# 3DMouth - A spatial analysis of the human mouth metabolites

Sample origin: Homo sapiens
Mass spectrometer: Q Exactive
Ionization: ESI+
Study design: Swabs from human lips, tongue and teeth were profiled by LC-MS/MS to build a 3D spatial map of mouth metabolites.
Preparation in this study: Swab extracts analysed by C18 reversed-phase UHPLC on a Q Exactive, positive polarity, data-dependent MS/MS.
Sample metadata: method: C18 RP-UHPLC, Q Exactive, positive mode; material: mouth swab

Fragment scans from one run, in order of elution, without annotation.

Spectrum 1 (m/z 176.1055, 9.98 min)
81.045:31 82.053:350 83.061:51 93.045:88 94.040:21 94.053:148 95.061:242 96.069:33 97.076:45 107.061:42 108.056:38 108.068:85 109.040:35 109.077:42 110.071:54 120.056:75 122.071:65 134.071:525 135.079:999 136.074:84 136.086:149 137.082:56 137.094:40 148.087:44 149.082:58 150.102:28 153.089:86 160.086:28 161.082:89 176.106:693

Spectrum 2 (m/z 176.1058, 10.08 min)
81.045:31 82.053:379 83.061:47 86.024:23 93.045:85 94.053:143 95.061:239 96.069:33 97.076:40 107.061:34 108.056:41 108.068:93 109.040:30 109.077:40 110.072:52 120.056:71 122.071:57 134.071:537 135.079:999 136.074:74 136.086:151 137.082:58 137.094:34 148.086:38 149.082:49 150.102:28 153.089:82 160.087:25 161.082:90 176.106:727

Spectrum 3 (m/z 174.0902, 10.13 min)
81.045:31 82.053:260 83.061:76 83.086:39 91.029:31 92.037:297 93.045:155 94.053:133 95.061:131 96.069:31 106.053:41 107.061:85 108.056:35 108.068:74 109.076:24 110.048:26 111.056:95 120.056:76 122.071:34 128.143:240 132.056:91 133.063:330 134.071:618 135.079:999 136.074:65 146.071:33 147.066:54 147.079:56 148.087:110 149.082:38 150.066:37 153.089:64 158.071:28 159.066:38 161.082:59 174.090:957

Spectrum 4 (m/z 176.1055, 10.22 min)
81.045:34 82.053:316 83.061:53 86.024:24 93.045:108 94.040:20 94.053:144 95.061:249 96.069:35 97.077:50 107.061:42 108.056:43 108.068:82 109.040:30 109.076:52 110.072:58 120.056:70 122.071:80 134.071:539 135.067:136 135.079:999 136.074:89 136.086:175 137.082:63 137.094:35 148.087:47 149.082:63 150.102:42 153.089:84 160.086:30 161.082:92 176.105:647

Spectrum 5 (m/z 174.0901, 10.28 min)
81.045:34 82.053:272 83.061:102 83.086:59 91.030:38 92.037:332 93.045:189 94.053:134 95.061:155 96.069:35 106.053:49 107.061:103 108.056:42 108.068:77 109.076:33 111.055:106 120.056:77 122.071:37 128.143:332 129.147:30 132.056:117 133.063:365 134.071:674 135.079:999 136.074:70 146.071:35 147.066:70 147.079:55 148.087:133 149.082:41 150.066:32 153.090:72 158.071:31 159.066:34 161.082:73 174.090:977

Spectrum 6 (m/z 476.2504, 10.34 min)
75.986:26 79.069:26 101.023:33 111.045:117 119.156:31 151.020:30 155.070:828 156.075:39 173.083:152 200.237:999 201.244:146 210.264:28 217.110:168 265.119:29 341.207:36 389.188:116 433.206:617 434.218:190

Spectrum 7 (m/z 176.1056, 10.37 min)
81.045:31 82.053:302 83.061:48 93.045:92 94.040:21 94.053:152 95.061:228 96.069:36 97.077:46 107.061:44 108.056:39 108.068:79 109.040:33 109.077:44 110.072:54 120.056:65 122.071:75 134.071:567 135.067:144 135.079:999 136.074:95 136.086:160 137.082:62 137.094:35 148.087:45 149.082:65 150.103:34 153.089:82 160.087:30 161.082:88 176.106:606

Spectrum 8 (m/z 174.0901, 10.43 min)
81.045:32 82.053:252 83.061:90 83.086:59 91.029:36 92.037:364 93.045:175 94.053:152 95.061:151 96.069:29 106.053:57 107.061:96 108.056:38 108.068:80 109.076:28 111.056:91 120.056:91 121.064:27 122.071:34 128.143:342 129.147:34 132.056:102 133.063:346 134.071:681 135.079:999 136.074:85 146.071:31 147.066:62 147.079:65 148.087:133 149.082:45 150.066:36 153.089:65 159.066:30 161.082:60 174.090:933

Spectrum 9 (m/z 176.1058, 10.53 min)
81.045:32 82.053:374 83.061:51 93.045:110 94.040:23 94.053:163 95.061:270 96.069:39 97.076:44 107.061:40 108.056:43 108.068:97 109.040:28 109.077:45 110.071:61 120.056:76 122.071:63 134.071:575 135.079:999 136.074:87 136.086:150 137.082:56 137.095:36 148.087:45 149.082:61 150.102:32 153.089:76 160.086:31 161.082:98 176.106:647

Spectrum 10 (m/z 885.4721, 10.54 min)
87.044:28 89.060:104 91.058:61 95.016:60 103.076:999 104.080:49 117.091:28 133.086:58 145.070:21 147.049:57 147.103:176 167.055:24 195.051:23 225.043:53 285.014:28 299.062:38 447.346:25

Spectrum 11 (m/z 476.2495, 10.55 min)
83.050:45 95.930:32 111.045:38 129.056:32 155.070:873 158.964:33 164.053:33 173.083:235 200.237:999 201.244:207 217.110:161 389.186:73 415.451:34 433.206:730 434.208:262

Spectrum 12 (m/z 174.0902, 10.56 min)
81.045:32 82.053:224 83.061:76 83.086:62 91.029:31 92.037:406 93.045:172 94.053:149 95.061:126 96.069:37 106.053:59 107.061:104 108.056:50 108.068:83 109.076:30 111.055:107 120.056:76 121.064:30 122.071:31 128.143:328 129.147:35 132.056:120 133.063:380 134.071:678 135.079:999 136.074:83 146.071:36 147.066:68 147.079:67 148.087:134 149.082:44 150.066:35 153.089:66 159.066:32 161.082:51 174.090:920

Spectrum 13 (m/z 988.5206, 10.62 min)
87.045:44 89.060:104 91.058:56 95.016:65 103.076:999 104.079:46 133.088:67 145.070:22 147.047:72 147.101:213 167.058:38 191.076:27 225.043:55 285.014:24 299.067:47 309.278:67 310.287:37 359.036:28 447.353:22

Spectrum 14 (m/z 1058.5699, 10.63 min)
87.046:40 89.061:77 91.059:38 95.018:57 103.077:999 104.080:44 133.088:44 147.049:43 147.104:174 167.058:36 225.043:49 299.067:40 359.036:29 447.357:26

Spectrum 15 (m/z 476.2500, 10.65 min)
85.077:44 103.077:43 111.046:144 130.160:44 135.023:34 155.070:967 156.075:75 173.083:224 200.240:999 201.244:201 201.782:41 217.107:267 217.947:42 389.187:175 402.095:38 404.403:41 433.206:978 434.217:219

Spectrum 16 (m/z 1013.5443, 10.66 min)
87.044:38 89.060:109 91.058:47 95.016:55 103.076:999 104.079:51 117.092:28 133.086:62 147.047:53 147.101:219 167.056:38 195.053:24 225.046:50 227.025:21 285.014:24 299.063:37 359.033:20 447.355:24

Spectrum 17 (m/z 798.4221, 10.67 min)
87.045:42 89.061:103 91.058:51 95.016:68 103.076:999 104.079:59 115.077:23 117.093:25 133.088:54 145.069:23 147.048:52 147.101:179 167.055:36 191.076:22 225.043:70 227.025:24 299.063:45 359.033:22 447.355:27

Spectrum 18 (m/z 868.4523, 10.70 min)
87.046:40 89.060:109 91.058:47 95.016:73 103.076:999 104.080:53 117.093:24 133.088:55 145.070:27 147.049:81 147.102:218 167.057:24 225.046:66 299.062:48 359.035:25 451.257:21

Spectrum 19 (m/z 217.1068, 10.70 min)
81.045:108 83.050:158 89.061:110 95.061:150 97.077:110 101.061:168 107.061:92 109.076:144 110.072:243 111.044:515 111.080:91 122.071:122 129.055:274 134.073:283 135.068:190 136.089:207 137.082:135 148.087:111 149.084:200 150.105:78 155.070:999 156.076:116 161.082:125 163.097:93 172.133:218 173.081:948 174.087:117 175.098:405 176.095:314 176.106:101 177.102:143 177.115:180 180.079:82 190.109:87 199.097:132 217.110:573

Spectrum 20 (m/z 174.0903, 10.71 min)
81.045:32 82.053:289 83.061:97 83.086:74 91.029:35 92.037:374 93.045:189 94.053:142 95.061:153 96.069:31 97.076:35 106.053:53 107.061:101 108.056:49 108.068:96 109.076:32 111.055:113 120.056:89 122.071:43 128.143:409 129.147:44 132.056:126 133.063:388 134.071:739 135.079:999 136.074:98 146.071:36 147.066:80 147.079:68 148.087:136 149.082:53 150.066:35 153.089:68 159.066:40 161.082:62 174.090:978

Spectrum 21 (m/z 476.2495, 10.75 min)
90.978:22 111.045:39 130.161:26 155.072:500 173.081:145 200.237:999 201.240:179 217.110:93 389.189:77 433.207:454 434.217:100

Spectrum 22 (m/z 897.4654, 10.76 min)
87.045:36 89.060:104 91.059:47 95.017:76 103.076:999 104.079:59 133.088:51 147.049:55 147.102:219 225.046:51 299.066:42 309.283:47 319.175:26 447.352:32

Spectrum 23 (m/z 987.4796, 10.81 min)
89.061:53 90.978:323 95.017:43 103.076:999 104.080:46 147.101:220 158.967:157 184.891:51 226.952:293 301.214:42 319.176:45 329.245:36 362.930:38 363.205:43 407.232:66 451.257:41 465.667:39 495.283:39 539.310:52 899.833:47 929.476:41 950.991:34 955.496:126 959.828:108 960.708:44 960.892:42 961.692:72 965.978:50 966.323:108 967.622:36 968.345:41 973.095:43 973.279:48 977.016:38 979.225:48 980.846:38

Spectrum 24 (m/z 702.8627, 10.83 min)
90.977:390 103.076:40 158.964:467 226.951:999 227.955:40 255.232:26 294.944:54 362.926:198 430.913:66

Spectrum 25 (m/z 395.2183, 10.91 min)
115.965:141 116.972:394 116.986:178 130.161:659 131.001:198 145.017:96 157.018:105 158.997:190 173.011:389 174.992:614 175.007:172 176.989:94 177.008:478 185.013:185 187.029:189 189.006:999 191.003:179 191.022:132 195.069:108 199.029:91 203.024:226 261.899:212 313.173:208 330.820:447 331.176:570 332.185:109 332.816:353 333.179:206 348.791:98 348.835:175 349.188:786 350.197:272 350.786:100 351.190:222 366.801:95 367.206:270

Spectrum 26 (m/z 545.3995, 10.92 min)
200.210:34 200.237:999 201.241:132 270.315:358 271.318:75

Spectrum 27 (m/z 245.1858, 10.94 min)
83.050:28 111.044:36 114.091:708 115.095:51 115.964:33 116.972:73 117.960:87 118.968:175 124.087:999 135.970:42 148.087:36 155.070:52 155.975:66 157.086:57 158.117:162 159.048:29 165.113:28 168.036:27 178.984:36 181.043:47 182.041:29 190.048:49 198.221:75 199.225:28 211.883:26 212.879:90 229.894:49 230.890:161 231.890:26 234.899:75 235.895:254 236.896:42 239.878:34 240.874:154 240.938:24 245.186:481

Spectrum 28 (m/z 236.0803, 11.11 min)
83.050:29 83.087:65 84.961:106 101.060:27 111.045:54 111.082:24 119.003:55 120.982:26 124.047:27 129.056:29 137.014:56 155.072:654 155.977:74 156.075:50 159.035:59 159.069:25 163.028:291 169.935:84 172.059:26 172.980:63 173.083:57 181.041:124 181.065:82 183.915:100 193.100:72 201.922:208 203.025:25 203.941:172 213.922:844 214.086:236 214.927:68 219.937:84 228.912:60 229.078:56 231.933:152 236.080:999

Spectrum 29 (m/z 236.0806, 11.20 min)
84.961:53 101.061:20 111.045:41 113.965:53 131.976:48 155.070:300 155.977:53 156.075:24 163.030:129 169.933:126 172.979:56 173.081:90 183.897:21 183.915:147 185.930:24 186.937:24 193.100:68 197.893:24 201.922:244 203.938:266 213.922:999 214.089:110 214.927:66 217.109:23 219.933:114 226.897:52 229.077:21 231.933:187 236.080:490

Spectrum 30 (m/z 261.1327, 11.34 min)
83.050:46 84.961:93 89.061:44 111.045:127 113.061:32 113.965:118 114.092:39 116.055:25 127.077:79 129.056:106 131.975:43 137.061:24 141.960:24 149.023:308 155.070:999 156.076:117 173.081:245 174.086:27 194.977:25 197.876:24 206.890:47 208.885:32 217.110:41 224.898:232 226.897:103 227.898:29 228.893:39 237.886:38 237.908:311 238.882:28 251.889:43 252.896:28 255.892:40 255.923:101 256.890:121 261.132:471

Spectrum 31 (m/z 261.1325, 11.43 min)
83.050:53 84.961:88 89.061:47 101.061:24 111.046:112 113.061:30 113.965:31 114.092:40 116.054:31 127.076:36 129.056:47 131.975:34 142.128:25 147.903:23 149.023:361 155.070:999 155.976:30 156.076:113 159.970:36 173.081:441 195.945:24 199.099:25 206.889:46 217.110:117 224.898:172 225.045:29 226.896:91 228.894:27 237.912:201 238.882:26 238.913:33 252.897:33 255.922:92 256.854:33 256.891:116 261.132:573

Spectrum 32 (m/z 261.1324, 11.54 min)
83.050:87 84.961:47 89.061:38 101.061:26 111.046:118 113.061:26 114.093:27 114.841:22 127.077:29 129.056:97 149.023:251 155.072:999 155.977:23 156.075:80 173.081:315 206.890:22 217.110:97 219.899:30 224.901:103 237.912:198 255.897:28 255.923:79 256.855:49 256.890:85 261.132:426

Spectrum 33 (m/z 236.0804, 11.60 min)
84.961:39 101.061:23 111.045:44 129.056:46 155.070:160 155.976:21 156.076:44 163.030:46 169.933:139 173.081:91 174.086:23 181.040:20 183.912:170 185.929:38 186.937:22 193.099:24 201.922:237 203.938:237 213.922:999 214.086:97 214.923:79 218.114:21 219.936:150 231.933:180 236.084:210

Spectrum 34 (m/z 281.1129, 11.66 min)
79.940:27 84.961:37 89.061:347 91.925:37 107.070:265 113.965:36 144.163:31 147.057:65 149.025:40 149.072:35 150.028:58 167.016:31 175.052:145 183.876:33 193.062:37 193.097:257 208.885:41 215.154:31 215.905:33 219.076:999 220.082:65 226.896:127 231.903:152 236.881:140 237.086:364 238.092:31 241.886:54 253.884:166 259.898:200 264.874:46

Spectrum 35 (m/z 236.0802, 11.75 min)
101.061:36 111.045:54 129.056:49 155.070:163 156.075:43 163.030:51 169.933:135 173.083:76 174.085:32 183.912:143 185.929:35 201.922:245 203.938:255 213.922:999 214.088:38 214.923:84 217.110:48 218.112:28 219.933:146 231.933:180 236.080:233

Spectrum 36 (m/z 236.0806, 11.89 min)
84.961:37 90.978:21 101.061:50 111.045:44 129.056:47 155.072:210 156.075:31 163.030:104 169.933:147 173.081:129 174.086:25 177.057:25 183.912:185 185.929:30 186.938:22 193.100:53 201.923:240 203.938:270 213.922:999 214.085:90 214.927:76 217.110:47 218.114:53 219.936:129 231.937:190 236.080:255

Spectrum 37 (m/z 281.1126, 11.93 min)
84.961:55 87.045:47 89.060:307 107.071:369 133.088:31 147.057:63 149.025:37 150.028:53 175.052:134 193.063:39 193.097:289 211.028:32 219.080:999 220.083:132 226.897:42 231.902:57 236.880:69 237.086:426 238.095:34 252.015:34 253.884:39 259.898:42

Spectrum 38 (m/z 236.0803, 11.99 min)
83.050:22 101.061:23 111.044:84 129.056:34 155.070:232 156.075:22 163.027:92 169.933:123 173.081:97 177.056:46 181.041:21 183.912:143 185.930:48 193.098:26 201.905:20 201.925:256 203.938:219 213.922:999 214.086:110 214.926:61 217.111:48 218.112:22 219.934:121 231.933:235 236.080:190
